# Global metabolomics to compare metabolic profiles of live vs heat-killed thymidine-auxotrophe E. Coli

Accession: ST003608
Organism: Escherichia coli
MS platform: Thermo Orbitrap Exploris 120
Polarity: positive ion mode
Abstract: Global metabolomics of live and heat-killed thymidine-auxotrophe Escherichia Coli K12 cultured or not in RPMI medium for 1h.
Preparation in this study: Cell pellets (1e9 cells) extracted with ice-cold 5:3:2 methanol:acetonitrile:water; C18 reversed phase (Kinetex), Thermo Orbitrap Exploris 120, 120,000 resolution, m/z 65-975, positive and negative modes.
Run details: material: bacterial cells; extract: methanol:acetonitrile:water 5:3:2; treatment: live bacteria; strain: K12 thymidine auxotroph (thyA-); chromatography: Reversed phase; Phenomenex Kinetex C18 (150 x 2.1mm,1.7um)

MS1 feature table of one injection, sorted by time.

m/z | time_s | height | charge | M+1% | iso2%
181.988 | 12 | 2.9e4 | - | - | -
109.515 | 12 | 4.2e4 | - | - | -
112.018 | 12 | 5.1e5 | - | - | -
181.996 | 12 | 6.4e4 | - | - | -
100.510 | 12 | 7.8e5 | - | - | -
101.011 | 13 | 4.0e4 | - | - | -
99.531 | 13 | 2.8e5 | - | - | -
115.076 | 13 | 3.3e4 | - | - | -
102.034 | 13 | 4.2e5 | - | - | -
143.959 | 13 | 5.3e4 | - | - | -
184.986 | 14 | 3.7e5 | - | - | -
158.964 | 14 | 3.0e4 | - | - | -
101.012 | 15 | 5.6e4 | - | - | -
241.884 | 15 | 4.0e4 | 3 | 26 | -
120.536 | 15 | 5.8e4 | - | - | -
77.999 | 15 | 2.8e5 | - | - | -
70.013 | 15 | 2.7e5 | - | - | -
161.970 | 15 | 5.9e4 | - | - | -
118.528 | 16 | 2.4e5 | - | - | -
101.509 | 16 | 1.4e5 | - | - | -
185.985 | 16 | 3.3e4 | - | - | -
112.018 | 16 | 5.2e5 | - | - | -
181.996 | 16 | 7.5e4 | - | - | -
91.505 | 17 | 1.9e5 | - | - | -
83.038 | 17 | 5.4e4 | - | - | -
113.964 | 17 | 7.7e5 | - | - | -
303.884 | 17 | 8.5e4 | - | - | -
101.012 | 17 | 4.7e4 | - | - | -
108.518 | 17 | 9.3e4 | - | - | -
184.961 | 18 | 4.1e4 | - | - | -
118.528 | 18 | 2.4e5 | - | - | -
155.003 | 18 | 8.1e4 | - | - | -
115.076 | 18 | 3.2e4 | - | - | -
171.993 | 19 | 2.2e5 | 1 | 5 | -
118.528 | 19 | 2.1e5 | - | - | -
163.965 | 19 | 2.9e4 | - | - | -
185.985 | 19 | 3.3e4 | - | - | -
100.510 | 20 | 7.7e5 | - | - | -
112.018 | 20 | 5.3e5 | - | - | -
97.515 | 20 | 3.9e5 | - | - | -
131.974 | 20 | 2.2e5 | - | - | -
119.086 | 20 | 1.8e5 | - | - | -
185.985 | 20 | 4.0e4 | - | - | -
77.999 | 20 | 2.4e5 | - | - | -
148.977 | 20 | 1.6e5 | - | - | -
112.520 | 20 | 5.3e4 | - | - | -
242.035 | 22 | 3.5e4 | - | - | -
70.013 | 22 | 2.6e5 | - | - | -
202.012 | 22 | 3.1e4 | - | - | -
77.999 | 22 | 2.7e5 | - | - | -
227.983 | 22 | 3.1e4 | - | - | -
171.993 | 22 | 2.7e5 | - | - | -
156.966 | 22 | 1.0e5 | - | - | -
185.985 | 22 | 3.5e4 | - | - | -
68.994 | 23 | 1.1e5 | - | - | -
282.910 | 23 | 6.3e4 | - | - | -
101.012 | 23 | 4.3e4 | - | - | -
88.509 | 23 | 2.1e5 | - | - | -
184.986 | 23 | 3.1e5 | - | - | -
130.967 | 23 | 1.5e5 | - | - | -
259.894 | 23 | 3.5e4 | - | - | -
102.034 | 24 | 4.3e5 | - | - | -
187.960 | 24 | 2.9e4 | - | - | -
77.999 | 24 | 2.6e5 | - | - | -
156.991 | 24 | 8.6e4 | - | - | -
70.013 | 24 | 2.8e5 | - | - | -
204.967 | 24 | 9.4e4 | - | - | -
185.985 | 24 | 3.7e4 | - | - | -
186.956 | 25 | 5.7e5 | - | - | -
143.959 | 25 | 4.9e4 | - | - | -
199.988 | 25 | 2.3e5 | - | - | -
91.505 | 25 | 1.3e5 | - | - | -
181.996 | 25 | 7.8e4 | 2 | 25 | -
112.520 | 25 | 5.0e4 | - | - | -
146.961 | 25 | 4.2e4 | - | - | -
199.013 | 26 | 3.2e4 | - | - | -
185.985 | 26 | 3.1e4 | - | - | -
70.013 | 26 | 2.7e5 | - | - | -
81.521 | 26 | 7.1e5 | - | - | -
112.018 | 26 | 4.8e5 | - | - | -
169.977 | 26 | 8.2e4 | - | - | -
101.012 | 26 | 4.2e4 | - | - | -
102.034 | 26 | 4.0e5 | - | - | -
184.986 | 26 | 2.9e5 | - | - | -
236.939 | 26 | 5.4e4 | - | - | -
128.951 | 27 | 1.2e5 | - | - | -
119.086 | 27 | 1.7e5 | - | - | -
112.520 | 27 | 3.8e4 | - | - | -
91.505 | 27 | 1.1e5 | - | - | -
181.996 | 27 | 6.6e4 | - | - | -
119.536 | 28 | 1.9e5 | - | - | -
101.011 | 28 | 4.1e4 | - | - | -
131.974 | 28 | 2.3e5 | - | - | -
119.030 | 28 | 2.9e4 | - | - | -
82.537 | 28 | 5.5e5 | - | - | -
70.013 | 28 | 2.8e5 | - | - | -
112.520 | 28 | 4.1e4 | - | - | -
68.994 | 29 | 1.1e5 | - | - | -
219.019 | 29 | 8.3e4 | - | - | -
102.034 | 29 | 4.1e5 | - | - | -
185.985 | 29 | 3.5e4 | - | - | -
202.012 | 30 | 3.3e4 | - | - | -
77.999 | 30 | 2.3e5 | - | - | -
159.965 | 30 | 5.5e4 | - | - | -
159.962 | 30 | 4.0e4 | - | - | -
254.949 | 30 | 3.5e4 | - | - | -
497.605 | 30 | 2.9e4 | - | - | -
181.996 | 30 | 7.4e4 | - | - | -
101.012 | 31 | 4.7e4 | - | - | -
98.510 | 31 | 5.5e4 | - | - | -
97.515 | 31 | 3.5e5 | - | - | -
119.536 | 32 | 1.7e5 | - | - | -
181.996 | 32 | 7.9e4 | - | - | -
77.999 | 32 | 2.2e5 | - | - | -
118.528 | 32 | 1.7e5 | - | - | -
98.514 | 32 | 4.2e4 | - | - | -
205.438 | 32 | 3.2e4 | - | - | -
112.018 | 32 | 4.6e5 | - | - | -
146.165 | 32 | 4.0e5 | - | - | -
91.505 | 32 | 1.4e5 | - | - | -
90.507 | 33 | 4.1e5 | - | - | -
102.553 | 33 | 3.9e5 | - | - | -
111.519 | 33 | 1.7e5 | - | - | -
103.053 | 33 | 5.1e4 | - | - | -
95.546 | 33 | 4.5e4 | - | - | -
104.062 | 33 | 3.4e4 | - | - | -
100.011 | 33 | 5.1e5 | - | - | -
103.561 | 33 | 4.9e5 | - | - | -
94.546 | 33 | 4.1e5 | - | - | -
91.543 | 33 | 3.8e5 | - | - | -
110.009 | 33 | 3.3e5 | 1 | 11 | 14
74.531 | 33 | 3.1e5 | - | - | -
74.032 | 33 | 2.8e5 | - | - | -
94.547 | 33 | 2.8e5 | - | - | -
91.006 | 33 | 1.3e5 | - | - | -
71.529 | 33 | 1.1e5 | - | - | -
74.033 | 33 | 1.0e5 | - | - | -
141.051 | 33 | 9.9e4 | - | - | -
185.983 | 33 | 9.4e4 | - | - | -
100.014 | 33 | 9.4e4 | - | - | -
104.560 | 33 | 6.2e4 | - | - | -
82.014 | 33 | 5.3e4 | - | - | -
170.066 | 33 | 4.2e4 | - | - | -
273.950 | 33 | 4.2e4 | - | - | -
227.944 | 33 | 4.1e4 | - | - | -
157.989 | 33 | 4.1e4 | - | - | -
333.003 | 33 | 3.4e4 | - | - | -
162.967 | 33 | 3.3e4 | - | - | -
128.019 | 33 | 6.4e5 | 1 | 3 | 12
141.114 | 33 | 6.1e5 | - | - | -
95.044 | 33 | 4.8e5 | - | - | -
123.040 | 33 | 4.0e5 | 1 | 13 | 13
171.149 | 33 | 4.0e5 | - | - | -
152.036 | 33 | 1.9e5 | - | - | -
169.046 | 33 | 1.7e5 | - | - | -
72.081 | 33 | 1.2e5 | - | - | -
72.028 | 33 | 1.1e5 | - | - | -
242.000 | 33 | 1.1e5 | - | - | -
100.025 | 33 | 8.5e4 | - | - | -
255.939 | 33 | 8.3e4 | - | - | -
244.947 | 33 | 8.1e4 | - | - | -
250.960 | 33 | 7.8e4 | 1 | 29 | -
143.959 | 33 | 6.6e4 | - | - | -
161.970 | 33 | 5.6e4 | - | - | -
265.016 | 33 | 5.3e4 | - | - | -
103.051 | 33 | 5.2e4 | - | - | -
91.045 | 33 | 5.2e4 | - | - | -
448.291 | 33 | 3.6e4 | - | - | -
116.962 | 33 | 3.3e4 | - | - | -
89.545 | 33 | 3.1e4 | - | - | -
113.964 | 33 | 7.1e5 | - | - | -
184.986 | 33 | 3.4e5 | - | - | -
158.003 | 33 | 2.9e5 | - | - | -
89.107 | 33 | 1.8e5 | - | - | -
129.020 | 33 | 8.0e4 | - | - | -
170.092 | 33 | 6.2e4 | - | - | -
96.553 | 33 | 5.5e4 | - | - | -
144.957 | 33 | 4.7e4 | - | - | -
104.061 | 33 | 4.3e4 | - | - | -
92.541 | 33 | 4.1e4 | - | - | -
115.076 | 33 | 3.9e4 | - | - | -
92.053 | 33 | 3.7e4 | - | - | -
65.073 | 33 | 3.3e4 | - | - | -
94.592 | 34 | 3.9e5 | - | - | -
99.531 | 34 | 3.0e5 | - | - | -
70.012 | 34 | 2.9e5 | - | - | -
100.076 | 34 | 2.9e5 | - | - | -
129.139 | 34 | 5.3e4 | - | - | -
202.012 | 34 | 3.3e4 | - | - | -
112.112 | 34 | 3.0e4 | - | - | -
92.043 | 34 | 2.9e4 | - | - | -
298.097 | 34 | 1.3e5 | - | - | -
86.078 | 34 | 4.3e4 | - | - | -
156.077 | 34 | 7.6e5 | - | - | -
204.957 | 34 | 1.8e5 | - | - | -
203.223 | 34 | 7.1e4 | - | - | -
117.102 | 34 | 4.0e4 | - | - | -
152.947 | 34 | 3.7e4 | - | - | -
210.158 | 34 | 5.9e5 | 1 | 10 | -
327.052 | 34 | 5.8e5 | - | - | -
207.051 | 34 | 3.1e5 | - | - | -
272.944 | 34 | 2.9e5 | - | - | -
531.014 | 34 | 2.9e5 | - | - | -
599.002 | 34 | 2.5e5 | - | - | -
178.059 | 34 | 1.9e5 | - | - | -
372.882 | 34 | 1.8e5 | - | - | -
340.932 | 34 | 1.7e5 | - | - | -
546.988 | 34 | 1.6e5 | - | - | -
408.919 | 34 | 1.5e5 | - | - | -
253.910 | 34 | 1.3e5 | - | - | -
236.907 | 34 | 1.3e5 | - | - | -
275.038 | 34 | 1.2e5 | - | - | -
614.975 | 34 | 1.1e5 | - | - | -
220.934 | 34 | 1.1e5 | - | - | -
644.832 | 34 | 1.0e5 | - | - | -
544.894 | 34 | 9.8e4 | - | - | -
288.918 | 34 | 9.1e4 | - | - | -
288.923 | 34 | 9.0e4 | - | - | -
576.844 | 34 | 8.8e4 | - | - | -
612.882 | 34 | 8.3e4 | - | - | -
560.870 | 34 | 7.9e4 | - | - | -
225.915 | 34 | 7.9e4 | - | - | -
306.895 | 34 | 7.3e4 | - | - | -
492.882 | 34 | 6.8e4 | - | - | -
349.892 | 34 | 5.3e4 | - | - | -
238.907 | 34 | 4.6e4 | - | - | -
343.025 | 35 | 2.3e5 | - | - | -
411.013 | 35 | 1.4e5 | - | - | -
200.041 | 35 | 1.4e5 | - | - | -
479.000 | 35 | 1.4e5 | - | - | -
668.870 | 35 | 1.0e5 | - | - | -
476.907 | 35 | 9.1e4 | - | - | -
660.806 | 35 | 8.6e4 | - | - | -
728.793 | 35 | 7.2e4 | - | - | -
424.895 | 35 | 7.0e4 | - | - | -
780.807 | 35 | 6.9e4 | - | - | -
628.857 | 35 | 6.4e4 | - | - | -
216.015 | 35 | 6.3e4 | - | - | -
442.870 | 35 | 4.0e4 | - | - | -
692.831 | 35 | 7.9e5 | 1 | 29 | -
760.818 | 35 | 7.2e5 | 1 | 36 | -
726.825 | 35 | 7.1e5 | 1 | 27 | -
938.774 | 35 | 6.8e5 | 1 | 23 | 17
700.818 | 35 | 6.7e5 | 1 | 43 | -
768.805 | 35 | 6.5e5 | 1 | 40 | -
684.844 | 35 | 6.1e5 | 1 | 21 | -
886.761 | 35 | 5.9e5 | 1 | 35 | 20
794.812 | 35 | 5.8e5 | 1 | 40 | -
752.831 | 35 | 5.6e5 | 1 | 21 | -
836.792 | 35 | 5.4e5 | 1 | 44 | -
862.799 | 35 | 5.4e5 | 1 | 29 | -
658.837 | 35 | 5.2e5 | 1 | 38 | -
742.799 | 35 | 4.8e5 | 1 | 41 | -
708.805 | 35 | 4.8e5 | 1 | 38 | -
904.780 | 35 | 4.7e5 | 1 | 30 | -
776.793 | 35 | 4.6e5 | 1 | 58 | -
828.806 | 35 | 4.6e5 | 1 | 44 | -
189.160 | 35 | 4.6e5 | - | - | -
810.786 | 35 | 4.5e5 | 1 | 43 | -
954.748 | 35 | 4.5e5 | - | - | -
906.826 | 35 | 4.4e5 | 1 | 19 | -
676.857 | 35 | 3.9e5 | - | - | -
844.780 | 35 | 3.8e5 | - | - | -
820.819 | 35 | 3.7e5 | 1 | 38 | -
710.851 | 35 | 3.6e5 | - | - | -
744.845 | 35 | 3.6e5 | - | - | -
642.863 | 35 | 3.6e5 | - | - | -
896.794 | 35 | 3.6e5 | 1 | 42 | -
674.811 | 35 | 3.3e5 | 1 | 55 | -
624.844 | 35 | 2.9e5 | - | - | -
852.767 | 35 | 2.8e5 | - | - | -
616.856 | 35 | 2.6e5 | - | - | -
795.314 | 35 | 2.5e5 | 2 | 91 | -
778.838 | 35 | 2.5e5 | - | - | -
888.806 | 35 | 2.5e5 | - | - | -
912.768 | 35 | 2.4e5 | 1 | 62 | -
812.832 | 35 | 2.4e5 | - | - | -
328.885 | 35 | 2.3e5 | - | - | -
930.787 | 35 | 2.3e5 | - | - | -
902.735 | 35 | 2.2e5 | - | - | -
834.748 | 35 | 2.2e5 | - | - | -
946.761 | 35 | 2.1e5 | - | - | -
480.833 | 35 | 2.0e5 | - | - | -
719.340 | 35 | 1.9e5 | - | - | -
701.320 | 35 | 1.9e5 | - | - | -
920.754 | 35 | 1.8e5 | - | - | -
829.308 | 35 | 1.8e5 | 2 | 116 | -
964.781 | 35 | 1.8e5 | - | - | -
753.333 | 35 | 1.7e5 | 2 | 70 | -
727.327 | 35 | 1.7e5 | 2 | 112 | -
846.825 | 35 | 1.6e5 | - | - | -
608.869 | 35 | 1.6e5 | - | - | -
108.949 | 35 | 1.5e5 | - | - | -
855.314 | 35 | 1.5e5 | 2 | 144 | -
72.317 | 35 | 1.5e5 | - | - | -
860.754 | 35 | 1.5e5 | 1 | 41 | -
685.346 | 35 | 1.5e5 | 2 | 88 | -
693.333 | 35 | 1.5e5 | - | - | -
562.797 | 35 | 1.5e5 | - | - | -
880.819 | 35 | 1.5e5 | - | - | -
548.821 | 35 | 1.4e5 | - | - | -
769.307 | 35 | 1.4e5 | - | - | -
412.846 | 35 | 1.4e5 | - | - | -
659.339 | 35 | 1.4e5 | - | - | -
956.794 | 35 | 1.4e5 | - | - | -
79.871 | 35 | 1.4e5 | - | - | -
736.858 | 35 | 1.3e5 | - | - | -
974.814 | 35 | 1.3e5 | - | - | -
787.326 | 35 | 1.3e5 | - | - | -
206.886 | 35 | 1.3e5 | - | - | -
690.785 | 35 | 1.3e5 | - | - | -
524.831 | 35 | 1.2e5 | - | - | -
70.542 | 35 | 1.2e5 | - | - | -
651.352 | 35 | 1.2e5 | - | - | -
821.321 | 35 | 1.1e5 | 2 | 127 | -
777.294 | 35 | 1.1e5 | - | - | -
74.092 | 35 | 1.1e5 | - | - | -
709.307 | 35 | 1.1e5 | - | - | -
219.083 | 35 | 1.0e5 | - | - | -
66.538 | 35 | 8.9e4 | - | - | -
197.101 | 35 | 8.7e4 | - | - | -
87.426 | 35 | 8.1e4 | - | - | -
78.096 | 35 | 8.1e4 | - | - | -
590.849 | 35 | 7.9e4 | - | - | -
173.078 | 35 | 5.7e4 | - | - | -
546.823 | 35 | 7.2e5 | - | - | -
410.848 | 35 | 6.9e5 | - | - | -
614.811 | 35 | 6.6e5 | - | - | -
124.923 | 35 | 4.2e5 | - | - | -
784.779 | 35 | 3.5e5 | 1 | 41 | -
342.861 | 35 | 3.4e5 | - | - | -
878.774 | 35 | 3.3e5 | 1 | 59 | -
304.894 | 35 | 3.2e5 | - | - | -
632.830 | 35 | 3.0e5 | 1 | 30 | -
716.792 | 35 | 2.9e5 | - | - | -
766.760 | 35 | 2.7e5 | - | - | -
698.772 | 35 | 2.5e5 | - | - | -
440.869 | 35 | 2.3e5 | - | - | -
425.215 | 35 | 2.2e5 | 1 | 24 | -
276.871 | 35 | 2.0e5 | - | - | -
192.910 | 35 | 1.8e5 | - | - | -
226.132 | 35 | 1.8e5 | - | - | -
176.936 | 35 | 1.8e5 | - | - | -
616.809 | 35 | 1.7e5 | - | - | -
441.189 | 35 | 1.7e5 | - | - | -
826.761 | 35 | 1.6e5 | - | - | -
792.768 | 35 | 1.6e5 | - | - | -
508.857 | 35 | 1.6e5 | - | - | -
837.294 | 35 | 1.5e5 | 2 | 158 | -
845.281 | 35 | 1.4e5 | - | - | -
761.320 | 35 | 1.2e5 | - | - | -
871.288 | 35 | 1.1e5 | - | - | -
592.818 | 35 | 9.2e4 | - | - | -
344.859 | 35 | 8.8e4 | - | - | -
365.193 | 35 | 8.0e4 | - | - | -
275.892 | 35 | 8.0e4 | - | - | -
193.131 | 35 | 6.7e4 | - | - | -
185.115 | 35 | 6.1e4 | - | - | -
804.845 | 35 | 6.1e4 | - | - | -
301.075 | 35 | 5.9e4 | - | - | -
307.830 | 35 | 5.6e4 | - | - | -
129.052 | 35 | 5.2e4 | - | - | -
144.126 | 36 | 3.8e5 | - | - | -
309.226 | 36 | 2.7e5 | - | - | -
640.818 | 36 | 1.7e5 | - | - | -
388.856 | 36 | 1.3e5 | - | - | -
456.843 | 36 | 1.1e5 | - | - | -
724.780 | 36 | 1.1e5 | - | - | -
69.045 | 36 | 8.3e4 | - | - | -
277.114 | 36 | 5.2e4 | - | - | -
232.897 | 36 | 5.8e5 | - | - | -
504.847 | 36 | 2.4e5 | - | - | -
159.969 | 36 | 1.6e5 | - | - | -
74.096 | 36 | 1.0e5 | - | - | -
282.035 | 36 | 7.5e4 | - | - | -
199.989 | 36 | 5.0e4 | - | - | -
134.045 | 36 | 4.9e5 | - | - | -
80.948 | 36 | 4.7e5 | - | - | -
147.076 | 36 | 2.5e5 | - | - | -
178.009 | 36 | 2.3e5 | - | - | -
222.868 | 36 | 1.8e5 | - | - | -
206.894 | 36 | 1.6e5 | - | - | -
90.055 | 36 | 1.3e5 | - | - | -
82.945 | 36 | 1.3e5 | - | - | -
193.983 | 36 | 8.3e4 | - | - | -
224.865 | 36 | 8.3e4 | - | - | -
169.058 | 36 | 8.1e4 | - | - | -
297.967 | 36 | 6.8e4 | - | - | -
114.894 | 36 | 3.2e4 | - | - | -
313.030 | 36 | 2.9e4 | - | - | -
96.922 | 36 | 5.3e5 | - | - | -
222.889 | 36 | 4.9e5 | - | - | -
112.051 | 36 | 3.9e5 | - | - | -
214.006 | 36 | 3.7e5 | - | - | -
112.896 | 36 | 3.6e5 | - | - | -
196.878 | 36 | 3.1e5 | - | - | -
280.847 | 36 | 2.6e5 | - | - | -
271.965 | 36 | 2.1e5 | - | - | -
298.818 | 36 | 2.1e5 | - | - | -
282.844 | 36 | 1.7e5 | - | - | -
